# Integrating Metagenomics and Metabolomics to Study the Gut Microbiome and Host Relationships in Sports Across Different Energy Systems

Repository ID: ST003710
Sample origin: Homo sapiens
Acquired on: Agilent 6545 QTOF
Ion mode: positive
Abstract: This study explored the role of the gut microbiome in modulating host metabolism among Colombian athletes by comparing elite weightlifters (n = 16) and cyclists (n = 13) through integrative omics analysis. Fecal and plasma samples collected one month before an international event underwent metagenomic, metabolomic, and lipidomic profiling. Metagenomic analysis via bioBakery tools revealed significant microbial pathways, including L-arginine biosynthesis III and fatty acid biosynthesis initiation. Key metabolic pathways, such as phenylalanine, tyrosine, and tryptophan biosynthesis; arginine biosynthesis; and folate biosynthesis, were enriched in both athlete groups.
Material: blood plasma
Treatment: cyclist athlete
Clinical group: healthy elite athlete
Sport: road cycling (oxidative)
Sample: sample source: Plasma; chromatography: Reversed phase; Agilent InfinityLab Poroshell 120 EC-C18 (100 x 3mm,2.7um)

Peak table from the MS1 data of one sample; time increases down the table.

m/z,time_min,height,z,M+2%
773.530,17.65,1.4e3,-,-
824.649,17.66,3.1e3,-,-
850.559,17.66,2.6e3,-,-
874.554,17.66,2.2e3,-,-
1080.799,17.66,1.7e3,-,-
849.550,17.68,2.9e3,-,-
921.458,17.68,2.9e3,-,-
578.488,17.68,2.4e3,-,-
865.526,17.68,2.3e3,-,-
802.675,17.68,2.1e3,-,-
628.540,17.68,1.7e3,-,-
682.637,17.70,2.9e3,-,-
763.640,17.70,2.9e3,-,-
596.499,17.70,2.8e3,-,-
719.576,17.70,2.1e3,-,-
706.585,17.70,1.9e3,-,-
373.100,17.70,1.8e3,-,-
740.678,17.70,1.7e3,-,-
887.561,17.70,1.5e3,-,-
816.590,17.71,7.6e3,-,-
223.064,17.71,4.8e3,-,-
816.641,17.71,2.8e3,-,-
372.102,17.71,2.5e3,-,-
944.471,17.71,2.3e3,-,-
950.478,17.71,1.9e3,-,-
184.087,17.73,3.0e3,-,-
297.083,17.73,2.6e3,-,-
80.940,17.73,1.8e3,-,-
820.581,17.75,7.0e3,-,-
824.614,17.75,3.1e3,-,-
814.571,17.75,3.0e3,-,-
627.535,17.75,2.6e3,-,-
890.523,17.75,2.0e3,-,-
824.556,17.76,7.3e3,1,-
341.018,17.76,5.8e3,-,-
799.668,17.76,5.8e3,-,-
765.563,17.76,3.0e3,-,-
755.543,17.76,2.8e3,-,-
299.061,17.76,2.3e3,-,-
848.647,17.76,2.3e3,-,-
830.693,17.76,2.2e3,-,-
828.602,17.76,1.9e3,-,-
790.621,17.78,7.7e3,1,-
872.541,17.78,4.5e3,-,-
817.593,17.78,4.0e3,-,-
391.285,17.78,3.7e3,-,-
840.637,17.78,3.0e3,-,-
816.624,17.78,2.9e3,-,-
793.053,17.78,2.9e3,1,-
823.603,17.78,2.6e3,-,-
726.558,17.78,2.6e3,-,-
922.467,17.78,2.4e3,-,-
743.679,17.78,2.0e3,-,-
864.518,17.78,1.9e3,-,-
147.066,17.79,4.1e3,-,-
778.573,17.79,3.4e3,-,-
824.610,17.79,3.0e3,-,-
833.647,17.79,2.8e3,-,-
745.666,17.79,2.7e3,-,-
342.018,17.79,2.3e3,-,-
837.672,17.79,2.2e3,-,-
557.095,17.79,2.0e3,-,-
719.539,17.79,2.0e3,-,-
369.352,17.81,8.4e3,-,-
834.652,17.81,3.8e3,-,-
776.578,17.81,3.0e3,-,-
830.615,17.81,2.1e3,-,-
807.632,17.83,5.8e3,-,-
312.327,17.83,5.5e3,-,-
89.060,17.83,3.4e3,-,-
873.544,17.83,3.0e3,-,-
755.602,17.83,2.9e3,-,-
846.539,17.83,2.8e3,-,-
803.538,17.83,2.0e3,-,-
253.253,17.84,5.0e3,-,-
263.237,17.84,3.9e3,-,-
753.579,17.84,2.8e3,-,-
728.576,17.84,2.4e3,-,-
793.651,17.84,2.3e3,-,-
876.567,17.84,2.0e3,-,-
779.602,17.84,1.8e3,-,-
445.120,17.86,7.8e3,-,-
706.540,17.86,6.5e3,-,-
637.468,17.86,4.1e3,2,-
299.259,17.86,3.8e3,-,-
447.117,17.86,3.0e3,-,-
801.538,17.86,2.7e3,-,-
816.691,17.86,2.0e3,-,-
59.049,17.88,6.1e3,-,-
702.213,17.88,5.5e3,-,-
703.215,17.88,4.2e3,-,-
890.533,17.88,3.1e3,-,-
741.560,17.88,2.6e3,-,-
826.562,17.88,2.6e3,-,-
748.584,17.88,2.5e3,-,-
177.112,17.88,2.5e3,-,-
802.663,17.88,1.7e3,-,-
799.540,17.89,6.8e3,-,-
704.213,17.89,4.2e3,-,-
811.030,17.89,4.1e3,-,-
